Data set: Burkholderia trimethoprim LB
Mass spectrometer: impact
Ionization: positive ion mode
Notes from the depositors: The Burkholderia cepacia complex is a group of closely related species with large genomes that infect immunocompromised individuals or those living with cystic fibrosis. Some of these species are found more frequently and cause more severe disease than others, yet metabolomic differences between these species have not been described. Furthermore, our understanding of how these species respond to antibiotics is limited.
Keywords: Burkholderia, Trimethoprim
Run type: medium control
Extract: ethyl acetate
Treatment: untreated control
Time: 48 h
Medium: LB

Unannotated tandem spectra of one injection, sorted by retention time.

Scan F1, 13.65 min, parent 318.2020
318.2050 (100), 233.0688 (18), 161.0640 (15), 183.0773 (12), 189.0427 (12), 227.1034 (11), 277.0941 (9), 145.0169 (9), 205.0905 (9), 251.0800 (8), 207.0536 (8), 163.0275 (5), 100.9908 (5), 139.0511 (5), 174.0723 (2), 234.0737 (2), 148.0569 (2), 126.0444 (1)

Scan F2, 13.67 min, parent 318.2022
318.2055 (100), 233.0694 (14), 189.0423 (11), 161.0639 (10), 227.1027 (10), 277.0970 (10), 183.0766 (9), 205.0910 (9), 145.0170 (9), 251.0813 (7), 207.0528 (7), 163.0264 (6), 139.0505 (4), 148.0564 (2)

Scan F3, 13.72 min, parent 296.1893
296.1917 (100), 161.0643 (23), 205.0907 (21), 189.0434 (16), 233.0690 (16), 183.0772 (13), 145.0168 (11), 207.0528 (9), 139.0511 (8), 100.9910 (7), 277.0956 (7), 251.0802 (6), 163.0272 (5)

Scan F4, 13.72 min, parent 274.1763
274.1786 (100), 183.0773 (86), 161.0638 (35), 145.0162 (29), 189.0428 (25), 139.0511 (21), 233.0687 (14), 163.0276 (12), 207.0535 (11), 100.9909 (11), 126.0439 (9), 148.0563 (8), 251.0796 (6), 117.0378 (6), 104.0299 (3)

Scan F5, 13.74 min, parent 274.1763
274.1786 (100), 183.0773 (71), 161.0640 (25), 145.0168 (24), 139.0511 (22), 189.0421 (19), 100.9902 (18), 233.0691 (16), 207.0538 (13), 163.0275 (11), 148.0562 (9), 126.0434 (8), 251.0795 (6)

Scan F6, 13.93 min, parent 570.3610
570.3655 (100), 89.0600 (6), 133.0848 (5), 472.2871 (3), 461.7660 (2), 177.1116 (2)

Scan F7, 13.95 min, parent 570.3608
570.3661 (100), 89.0601 (4), 133.0858 (3)

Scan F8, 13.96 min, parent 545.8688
545.8725 (100), 439.2511 (74), 89.0600 (52), 133.0850 (41), 439.7545 (36), 177.1117 (26), 144.0772 (16), 450.2747 (14)

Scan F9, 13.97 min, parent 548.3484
548.3528 (100), 89.0596 (4), 546.3787 (3), 133.0856 (2), 450.2744 (2), 439.7569 (2)

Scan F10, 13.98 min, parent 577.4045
397.3461 (100), 398.3502 (32), 575.4142 (10), 577.4104 (7), 415.3577 (6), 81.0700 (4), 301.1397 (4), 399.3535 (3), 157.1014 (3), 556.3372 (3)

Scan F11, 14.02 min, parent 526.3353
526.3391 (100), 89.0596 (3), 133.0858 (3), 524.3337 (3), 417.7408 (2), 418.2392 (1), 102.0674 (1), 428.2582 (1)

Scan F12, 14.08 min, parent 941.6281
941.6364 (100)

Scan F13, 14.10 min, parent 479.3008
479.3041 (100), 373.2127 (69), 373.7139 (28), 89.0593 (27), 133.0853 (23), 381.1967 (22), 177.1118 (10), 233.0689 (10), 359.1804 (7), 277.0945 (7), 232.1275 (7), 374.2144 (6), 240.1120 (5), 384.2339 (5), 196.0857 (5), 188.1025 (5), 351.1984 (5), 210.1147 (5), 166.0896 (4)

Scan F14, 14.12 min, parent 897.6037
897.6105 (100)

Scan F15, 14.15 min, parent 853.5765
853.5837 (100), 850.6322 (1)

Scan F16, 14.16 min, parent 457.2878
457.2915 (100), 351.1985 (35), 359.1817 (22), 89.0597 (20), 133.0848 (19), 351.6985 (11), 233.0703 (9), 277.0963 (8), 359.6853 (8), 211.2055 (7), 177.1107 (7), 240.1116 (6), 229.2166 (5), 321.1199 (5), 188.1033 (5), 144.0753 (5)

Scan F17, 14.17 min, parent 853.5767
853.5848 (100)

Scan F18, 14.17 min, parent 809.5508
809.5587 (100)

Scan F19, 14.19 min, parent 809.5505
809.5587 (100), 809.7099 (1)

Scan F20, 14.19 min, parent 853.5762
853.5840 (100)

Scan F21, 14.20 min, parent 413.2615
413.2653 (100), 315.1559 (23), 233.0688 (18), 277.0951 (14), 293.1431 (13), 89.0597 (10), 133.0854 (9), 189.0429 (7), 177.1122 (6), 240.1104 (6), 196.0857 (6), 321.1223 (5), 218.0979 (5), 183.0780 (5), 271.1298 (5), 145.0165 (5), 251.0798 (4), 315.6576 (4), 307.1731 (4), 365.1499 (3), 318.1957 (3), 205.0895 (3)

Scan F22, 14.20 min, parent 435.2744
435.2780 (100), 337.1682 (22), 89.0596 (14), 233.0708 (12), 329.1871 (12), 277.0949 (11), 337.6694 (10), 315.1562 (9), 133.0845 (7), 251.0794 (7), 196.0846 (7), 189.0435 (6), 240.1102 (6), 218.0973 (6), 205.0906 (4)

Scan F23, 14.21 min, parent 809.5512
809.5587 (100), 809.7689 (1)

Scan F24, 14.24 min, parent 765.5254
765.5323 (100)

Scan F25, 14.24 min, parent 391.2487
391.2522 (100), 233.0696 (22), 293.1429 (21), 277.0953 (14), 271.1300 (12), 189.0435 (8), 249.1169 (7), 251.0797 (6), 321.1215 (6), 89.0602 (5), 183.0769 (5), 218.0979 (5), 207.0534 (4), 174.0712 (4), 205.0907 (4), 196.0846 (4), 145.0172 (4), 365.1465 (4), 296.1813 (3), 133.0851 (3), 161.0648 (3), 227.1034 (3)

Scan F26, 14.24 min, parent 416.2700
416.2735 (100), 89.0598 (12), 414.2679 (10), 133.0854 (10), 177.1112 (4), 80.0536 (3)

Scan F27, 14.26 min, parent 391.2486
391.2524 (100), 233.0690 (23), 293.1431 (20), 277.0950 (16), 271.1301 (14), 189.0430 (10), 249.1168 (6), 321.1229 (6), 251.0790 (6), 207.0540 (6), 227.1035 (5), 89.0595 (5), 183.0767 (5), 161.0639 (4), 205.0909 (4), 145.0173 (4), 196.0855 (3), 259.0867 (3), 365.1494 (3), 218.0979 (3), 174.0723 (3), 303.1088 (3)

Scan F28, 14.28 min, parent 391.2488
391.2518 (100), 293.1436 (17), 233.0694 (16), 271.1295 (15), 277.0955 (13), 249.1156 (8), 189.0436 (8), 321.1216 (6), 251.0793 (5), 161.0639 (5), 183.0774 (5), 207.0542 (4), 218.0973 (4), 205.0908 (4), 196.0840 (4), 227.1020 (3), 174.0739 (3), 89.0594 (3), 303.1134 (3), 259.0857 (3), 240.1123 (3), 145.0169 (2)

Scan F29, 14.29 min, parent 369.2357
369.2393 (100), 233.0693 (20), 249.1167 (17), 271.1296 (16), 277.0962 (11), 189.0427 (10), 227.1032 (10), 205.0911 (8), 251.0792 (7), 161.0650 (6), 183.0767 (5), 145.0164 (5), 321.1226 (5), 89.0595 (5), 207.0549 (5), 196.0853 (4), 174.0713 (3)

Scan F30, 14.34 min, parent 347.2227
347.2264 (100), 233.0691 (17), 277.0958 (14), 227.1044 (13), 249.1172 (13), 189.0432 (12), 205.0905 (10), 161.0641 (9), 183.0773 (9), 207.0533 (8), 251.0794 (7), 145.0162 (7), 321.1211 (6), 163.0267 (4), 139.0522 (3), 100.9911 (3), 152.0585 (2)
